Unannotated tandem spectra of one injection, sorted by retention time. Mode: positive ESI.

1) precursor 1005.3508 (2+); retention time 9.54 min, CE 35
MAIN PEAKS (> 20 %): 1873.6517	1914.8562	1942.9241
OTHER PEAKS (≤ 20 %): 389.3029	438.0426	672.2409	834.1859	1181.3895	1199.6564	1729.0328	1803.3571	1807.5647	1849.4001	1956.5892	1971.7894	1973.8773	1984.6998	1990.9890

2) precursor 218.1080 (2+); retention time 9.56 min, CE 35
MAIN PEAKS (> 20 %): 194.7520	209.4882
OTHER PEAKS (≤ 20 %): 182.4095	200.8706	204.3935	210.0955	227.0676	298.2123

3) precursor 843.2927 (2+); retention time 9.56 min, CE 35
MAIN PEAKS (> 20 %): 324.9992	357.4662	486.9108	510.1799	519.2652	551.4216	591.6411	600.4223	672.3815	681.1717	713.4510	714.3223	753.2580	753.8965	762.5061	875.3212	876.4359	1037.5961

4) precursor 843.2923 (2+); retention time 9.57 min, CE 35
MAIN PEAKS (> 20 %): 324.9547	438.2997	551.2553	600.2275	681.3679	713.2184	753.2150	857.4949	875.3762	972.8992	1037.2744
OTHER PEAKS (≤ 20 %): 335.1169	486.9483	519.2136	591.0905	695.3613	762.3279	810.9163

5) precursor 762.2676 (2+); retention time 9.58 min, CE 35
MAIN PEAKS (> 20 %): 325.0482	438.1155	518.9230	519.9503	551.5158	600.2972	672.2476	681.1300	695.3243	713.3193	744.1215	875.4280	1037.4878
OTHER PEAKS (≤ 20 %): 429.3030	573.3791	591.3033	644.7272	876.4213

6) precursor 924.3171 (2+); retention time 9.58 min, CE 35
MAIN PEAKS (> 20 %): 324.7116	437.9107	600.0333	681.3638	695.3436	713.2224	753.2028	762.3417	834.3455	843.2238	875.4754	1037.5247	1846.2042
OTHER PEAKS (≤ 20 %): 338.6105	551.4617	659.0965	1199.3911	1357.3142

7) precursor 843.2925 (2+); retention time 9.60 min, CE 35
MAIN PEAKS (> 20 %): 519.1930	551.3169	600.2332	672.4312	681.1653	713.3736	753.2643	762.2857	875.4130	1037.4938
OTHER PEAKS (≤ 20 %): 276.2332	325.0247	510.2495	591.5383	725.6157	810.7711	825.2388	1199.7136

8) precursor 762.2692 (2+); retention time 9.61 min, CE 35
MAIN PEAKS (> 20 %): 325.0351	348.2786	357.2203	438.1694	486.9810	519.1949	533.2308	551.2774	591.2309	600.1682	672.2740	681.2220	695.2906	713.3038	810.8893	875.2430	1019.4229	1037.4534

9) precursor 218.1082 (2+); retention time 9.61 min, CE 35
MAIN PEAKS (> 20 %): 209.5514
OTHER PEAKS (≤ 20 %): 194.5667	195.2356	200.3335	227.0697	298.2056

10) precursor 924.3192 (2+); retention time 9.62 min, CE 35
MAIN PEAKS (> 20 %): 488.2828	551.1915	600.2717	672.1268	672.8910	681.3466	713.2837	753.3945	762.2497	762.9028	834.1276	834.8059	843.3956	857.2421	875.2637	1037.3940	1763.4149	1840.6066

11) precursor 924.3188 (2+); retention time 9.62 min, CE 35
MAIN PEAKS (> 20 %): 600.3338	672.3939	681.3209	713.3287	753.4876	762.4102	843.3179	857.5748	875.4447	1037.4800	1530.7234
OTHER PEAKS (≤ 20 %): 515.3537	551.4358	591.4077	727.3022	834.1851	972.9301	1019.2224

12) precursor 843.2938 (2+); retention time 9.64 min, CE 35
MAIN PEAKS (> 20 %): 325.1077	335.2968	347.9786	438.1801	510.0001	519.1389	551.4724	591.3824	600.2205	672.3243	681.0981	713.3594	753.2731	762.2377	825.3778	875.3677	1037.5535	1199.3315

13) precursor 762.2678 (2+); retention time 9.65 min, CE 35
MAIN PEAKS (> 20 %): 325.1189	357.1996	438.1083	486.9634	519.3004	533.1736	551.2070	591.2712	600.2526	672.2498	681.2407	713.3896	875.4538	1019.4468	1037.4672
OTHER PEAKS (≤ 20 %): 267.2607	429.4042	857.2288

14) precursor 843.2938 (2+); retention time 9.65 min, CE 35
MAIN PEAKS (> 20 %): 324.8257	486.5975	510.3486	519.2626	551.3591	591.1639	600.4738	672.2358	681.4774	695.2675	713.3495	714.4879	753.5272	762.4803	875.3180	1037.4625
OTHER PEAKS (≤ 20 %): 438.1122	552.3787

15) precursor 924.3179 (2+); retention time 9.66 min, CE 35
MAIN PEAKS (> 20 %): 600.1680	681.1365	713.3098	762.4483	875.5071	1037.2987	1199.4907	1518.8073	1802.9388
OTHER PEAKS (≤ 20 %): 324.9691	478.7581	487.2343	551.4182	753.2271	834.5403	839.1647	843.9059	1844.4490

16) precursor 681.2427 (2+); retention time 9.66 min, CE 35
MAIN PEAKS (> 20 %): 325.1140	357.1166	438.1761	519.3239	551.2469	591.2021	600.1053	713.3948	875.3372
OTHER PEAKS (≤ 20 %): 276.0771	348.0737	389.2243	429.0932	510.2592	533.1326	663.2345	695.5325	1037.5769

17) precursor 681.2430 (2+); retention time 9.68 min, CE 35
MAIN PEAKS (> 20 %): 276.1478	324.9923	357.1879	429.1364	438.2164	510.2800	519.1089	551.2112	591.1526	600.1288	713.3544	875.3007
OTHER PEAKS (≤ 20 %): 348.1251	389.3622	533.3640	600.8344	671.5475	1037.5664

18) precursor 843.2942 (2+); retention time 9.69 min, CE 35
MAIN PEAKS (> 20 %): 324.9135	519.2651	551.3306	591.1692	600.1585	648.9063	672.3404	681.4421	713.4054	753.2760	762.2819	763.0709	875.3882	1037.3285
OTHER PEAKS (≤ 20 %): 510.3938	533.1864	695.3663	876.3741

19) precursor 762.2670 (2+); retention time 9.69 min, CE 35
MAIN PEAKS (> 20 %): 324.9861	357.3911	438.1666	519.2520	551.2921	591.1760	600.3159	672.3774	681.2537	713.3947	875.2891
OTHER PEAKS (≤ 20 %): 305.2108	353.1015	388.9536	486.6951	695.4047	714.5425	1037.5647

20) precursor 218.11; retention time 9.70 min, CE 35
MAIN PEAKS (> 20 %): 200.1933	201.1918	210.1890
OTHER PEAKS (≤ 20 %): 84.0547	129.0811	171.0875	176.9187	179.9574	183.1855	192.0886

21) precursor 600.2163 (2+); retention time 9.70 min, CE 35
MAIN PEAKS (> 20 %): 267.1343	276.0956	325.0266	348.1063	357.1277	429.0748	438.1168	510.1238	519.1872	551.3342	713.3112	875.3953
OTHER PEAKS (≤ 20 %): 353.0525	389.0020	430.1919	520.2590	533.3801	714.2405

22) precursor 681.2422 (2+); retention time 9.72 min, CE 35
MAIN PEAKS (> 20 %): 325.0625	357.1857	438.2102	510.2352	519.0946	551.3220	591.2214	600.2125	713.3967	875.4254
OTHER PEAKS (≤ 20 %): 267.0171	348.1833	429.1227	486.6168	533.3942	600.8265	695.2900	1037.3463

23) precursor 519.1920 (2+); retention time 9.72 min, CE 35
MAIN PEAKS (> 20 %): 267.1500	276.1307	357.0934	438.1063	551.3038	713.3531
OTHER PEAKS (≤ 20 %): 162.9687	186.2458	324.9146	348.2755	349.1807	389.3316	438.9431	486.9038	500.9462	533.2838	695.3398	714.6810

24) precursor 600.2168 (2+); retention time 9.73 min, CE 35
MAIN PEAKS (> 20 %): 276.0903	348.3641	357.1461	438.2531	510.3456	519.1481	551.2286	713.3995	875.3689
OTHER PEAKS (≤ 20 %): 289.1831	325.1626	359.2414	429.0855	486.5942	533.5274	582.1318	695.3502	857.3994

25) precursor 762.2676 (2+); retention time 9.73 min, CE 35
MAIN PEAKS (> 20 %): 324.9588	357.2283	438.2010	519.1562	551.3165	591.2138	600.2507	672.4797	681.3804	713.3095	875.3598	1037.3457
OTHER PEAKS (≤ 20 %): 335.2043	510.3181	533.3939	552.2438	714.2951	876.4284

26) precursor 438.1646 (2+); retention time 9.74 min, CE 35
MAIN PEAKS (> 20 %): 267.1717	276.0543	357.1393	551.2677
OTHER PEAKS (≤ 20 %): 145.0072	162.7867	186.0383	324.9075	348.1238	358.2556	389.2507	419.7237	429.1815	533.2792	713.2274

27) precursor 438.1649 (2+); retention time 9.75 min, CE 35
MAIN PEAKS (> 20 %): 275.9816	348.1626	357.1473	551.2534
OTHER PEAKS (≤ 20 %): 162.9023	186.2004	267.2817	276.5965	325.1830	353.0786	358.4310	371.2542	389.2780	429.0405	533.1776	713.3948

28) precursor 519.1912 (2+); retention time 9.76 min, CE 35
MAIN PEAKS (> 20 %): 276.0580	357.1191	429.1407	438.0686	551.3809	713.3259
OTHER PEAKS (≤ 20 %): 267.1070	270.8398	348.1923	358.4692	373.1860	389.1674	420.2206	439.2520	501.2623	533.3165	695.4147	875.3892

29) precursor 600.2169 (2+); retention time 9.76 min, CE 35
MAIN PEAKS (> 20 %): 324.9332	357.1554	429.1830	438.1285	510.1120	551.2006	713.4332	875.5228
OTHER PEAKS (≤ 20 %): 267.2896	276.1146	335.4975	348.3232	359.7123	441.7690	486.5283	519.2657	1037.2478	1098.2095

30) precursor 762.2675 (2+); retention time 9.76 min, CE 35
MAIN PEAKS (> 20 %): 324.9965	357.2915	438.2674	510.4937	519.3660	551.3712	591.4478	600.4841	672.4202	681.2125	681.8683	713.3378	875.3620	876.4422	1037.5027
OTHER PEAKS (≤ 20 %): 486.9217	533.2471	857.5266

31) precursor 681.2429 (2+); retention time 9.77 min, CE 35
MAIN PEAKS (> 20 %): 267.1666	324.9429	357.1747	438.2679	510.2959	519.3174	551.2948	591.4095	600.3104	713.3568	875.3570
OTHER PEAKS (≤ 20 %): 348.2245	389.1340	429.1699	533.3587	714.3878	876.4267	1037.4978

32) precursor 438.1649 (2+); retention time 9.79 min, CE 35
MAIN PEAKS (> 20 %): 267.0908	276.0693	357.1156	551.2866
OTHER PEAKS (≤ 20 %): 144.8823	162.7129	185.9814	195.0155	324.9032	348.0817	353.0020	358.4617	371.1386	389.2356	429.1303	533.3292	713.2861

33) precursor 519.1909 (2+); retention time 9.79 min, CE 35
MAIN PEAKS (> 20 %): 276.0526	357.1041	429.0405	438.2213	551.2934	713.3561
OTHER PEAKS (≤ 20 %): 195.0539	267.1335	324.9341	348.0314	353.0530	358.0417	389.3518	429.9531	439.3608	533.2167	695.2977	875.4225

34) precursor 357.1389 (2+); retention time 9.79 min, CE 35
MAIN PEAKS (> 20 %): 267.0804	276.0027	348.0915	389.2429	551.2632
OTHER PEAKS (≤ 20 %): 144.9753	162.9898	186.1250	194.9604	268.3753	325.0587	335.1922	339.1283	348.7708	349.8756	371.2463	533.1748

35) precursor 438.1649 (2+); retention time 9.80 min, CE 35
MAIN PEAKS (> 20 %): 275.9887	357.2104	551.2410
OTHER PEAKS (≤ 20 %): 144.7725	162.7745	195.1376	267.1690	276.6623	325.0404	348.2114	358.3094	389.1989	429.1770	533.3477	552.3320	713.2875	714.2973

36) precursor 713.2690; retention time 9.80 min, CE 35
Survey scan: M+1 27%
MAIN PEAKS (> 20 %): 305.0815	335.2363	677.2933	695.3575
OTHER PEAKS (≤ 20 %): 210.0465	227.1095	259.0957	271.3035	317.2941	353.2847

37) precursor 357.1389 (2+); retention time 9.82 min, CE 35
MAIN PEAKS (> 20 %): 267.1677	276.0912	348.0996	389.1938	551.3529
OTHER PEAKS (≤ 20 %): 144.9051	162.8692	186.1572	195.0582	268.1750	325.0587	348.7635	371.1443	533.3212

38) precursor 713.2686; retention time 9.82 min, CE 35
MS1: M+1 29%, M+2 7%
MAIN PEAKS (> 20 %): 305.1233	335.2618	677.1767	695.2535
OTHER PEAKS (≤ 20 %): 210.2560	227.2517	271.2724	317.2332	353.1693	389.1472	533.2729	614.9459	638.2231	659.2879

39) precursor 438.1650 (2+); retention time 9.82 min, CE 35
MAIN PEAKS (> 20 %): 276.1167	357.2130	551.2732
OTHER PEAKS (≤ 20 %): 144.8407	186.0258	267.3015	324.9840	348.1103	348.7238	358.4852	359.2895	389.2382	429.1275	552.3013	713.3182	714.3825

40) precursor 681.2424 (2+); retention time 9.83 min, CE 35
MAIN PEAKS (> 20 %): 324.9502	357.2374	438.3154	510.3184	519.3167	551.3123	591.3254	600.3514	713.3132	875.3157	876.4312
OTHER PEAKS (≤ 20 %): 267.1638	276.0280	389.3152	429.2065	533.3241	695.3332	714.3281

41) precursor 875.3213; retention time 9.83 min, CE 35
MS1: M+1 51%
MAIN PEAKS (> 20 %): 305.2290	335.1758	839.3124	857.3338
OTHER PEAKS (≤ 20 %): 271.2976	317.2130	353.2629	371.2357	388.8956	533.1471	695.2407

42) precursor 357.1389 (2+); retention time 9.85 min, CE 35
MAIN PEAKS (> 20 %): 267.1163	276.0632	348.1036	389.2916	551.2663
OTHER PEAKS (≤ 20 %): 144.9041	162.8919	186.0802	195.0670	268.3466	276.8799	325.0747	349.0945	371.2470	533.2986

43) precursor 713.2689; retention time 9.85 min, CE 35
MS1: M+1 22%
MAIN PEAKS (> 20 %): 305.1389	335.2556	677.1985	695.2637
OTHER PEAKS (≤ 20 %): 209.9978	317.0648	371.3416	389.1243	497.2692

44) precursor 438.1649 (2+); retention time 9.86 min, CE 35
MAIN PEAKS (> 20 %): 276.0874	357.2135	551.2610
OTHER PEAKS (≤ 20 %): 144.8764	186.1672	195.0528	267.2042	276.8028	324.9981	348.1051	358.6801	389.1754	429.1914	533.2932	552.2687	713.4109	714.3334

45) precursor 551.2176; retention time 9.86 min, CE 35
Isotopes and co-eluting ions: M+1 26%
MAIN PEAKS (> 20 %): 305.1369	335.2614	515.2870	533.2436
OTHER PEAKS (≤ 20 %): 227.1838	371.4147	497.3381

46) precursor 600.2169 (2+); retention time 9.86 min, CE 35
MAIN PEAKS (> 20 %): 357.1280	429.0640	438.2609	519.3329	551.3242	713.3201	875.4284
OTHER PEAKS (≤ 20 %): 267.0681	275.9904	324.9454	348.1076	357.7806	389.1985	510.1161	533.3301	552.3653	714.3638	876.3513

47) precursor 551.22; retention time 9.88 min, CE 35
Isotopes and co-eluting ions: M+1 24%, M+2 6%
MAIN PEAKS (> 20 %): 305.1821	335.2375	515.2425	533.2066
OTHER PEAKS (≤ 20 %): 227.1228	317.1183	353.2211	497.3513

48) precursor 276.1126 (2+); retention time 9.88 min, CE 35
MAIN PEAKS (> 20 %): 267.1146
OTHER PEAKS (≤ 20 %): 145.0093	186.1089	195.0419	258.1266	268.5305	305.1129	353.1624	371.2652	389.2090

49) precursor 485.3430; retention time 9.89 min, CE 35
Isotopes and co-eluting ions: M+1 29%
MAIN PEAKS (> 20 %): 339.2947	357.3231	386.3579
OTHER PEAKS (≤ 20 %): 151.9249	226.1801	229.2309	280.1177	325.3456	343.2570	358.1523	426.3357	467.4147

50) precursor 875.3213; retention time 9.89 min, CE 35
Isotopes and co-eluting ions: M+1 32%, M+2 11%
MAIN PEAKS (> 20 %): 305.1844	335.1700	839.3661	857.3631
OTHER PEAKS (≤ 20 %): 317.2039	551.2926	821.3489

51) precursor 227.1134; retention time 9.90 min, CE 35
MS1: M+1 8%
MAIN PEAKS (> 20 %): 209.1136	210.0961
OTHER PEAKS (≤ 20 %): 110.0022	137.9246	156.0264	180.0653

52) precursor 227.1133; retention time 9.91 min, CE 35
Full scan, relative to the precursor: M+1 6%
MAIN PEAKS (> 20 %): 209.1084	210.0677
OTHER PEAKS (≤ 20 %): 110.0028	137.9381	156.0397	180.0588	192.0262

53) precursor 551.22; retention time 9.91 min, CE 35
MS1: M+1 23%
MAIN PEAKS (> 20 %): 305.1353	335.2317	497.3243	515.1797	533.3074
OTHER PEAKS (≤ 20 %): 227.2312	353.2128

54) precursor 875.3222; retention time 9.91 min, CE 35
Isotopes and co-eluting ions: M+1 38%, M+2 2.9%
MAIN PEAKS (> 20 %): 305.3003	335.1520	839.3519	857.3165
OTHER PEAKS (≤ 20 %): 271.3376	353.1602	533.3094	677.3065	695.5433	820.9847

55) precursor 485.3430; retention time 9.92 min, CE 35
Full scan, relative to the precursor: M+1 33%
MAIN PEAKS (> 20 %): 339.3376	357.3325	386.3733	426.4080
OTHER PEAKS (≤ 20 %): 151.9474	226.2180	229.2507	280.1822	298.2568	343.3182	408.5005

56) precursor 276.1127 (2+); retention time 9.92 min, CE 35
MAIN PEAKS (> 20 %): 267.1212
OTHER PEAKS (≤ 20 %): 186.1002	195.0416	258.1757	268.0403	305.2370	353.1373	371.1704	389.2160

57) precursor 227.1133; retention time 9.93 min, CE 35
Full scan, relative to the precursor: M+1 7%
MAIN PEAKS (> 20 %): 209.0945	210.0803
OTHER PEAKS (≤ 20 %): 110.0328	137.9506	156.0473	179.9964	192.0791

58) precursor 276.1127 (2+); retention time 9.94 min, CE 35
MAIN PEAKS (> 20 %): 267.0811
OTHER PEAKS (≤ 20 %): 145.0337	186.1308	195.0292	258.1543	268.1145	305.1207	353.2053	371.2105	389.2894

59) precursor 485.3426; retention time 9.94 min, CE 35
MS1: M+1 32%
MAIN PEAKS (> 20 %): 357.3138	386.3435	426.2914
OTHER PEAKS (≤ 20 %): 151.9046	226.1826	229.2208	258.1321	280.1367	325.2898	343.4210	358.4215	368.4133

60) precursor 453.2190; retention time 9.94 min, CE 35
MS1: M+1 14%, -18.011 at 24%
MAIN PEAKS (> 20 %): 227.1938
OTHER PEAKS (≤ 20 %): 179.9839	210.0524

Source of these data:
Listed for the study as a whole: food metagenome, blank sample
Instrument: LTQ-FT (Thermo Fisher Scientific)
This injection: food: Pork sausage Vienna; organism: food metagenome
Dataset: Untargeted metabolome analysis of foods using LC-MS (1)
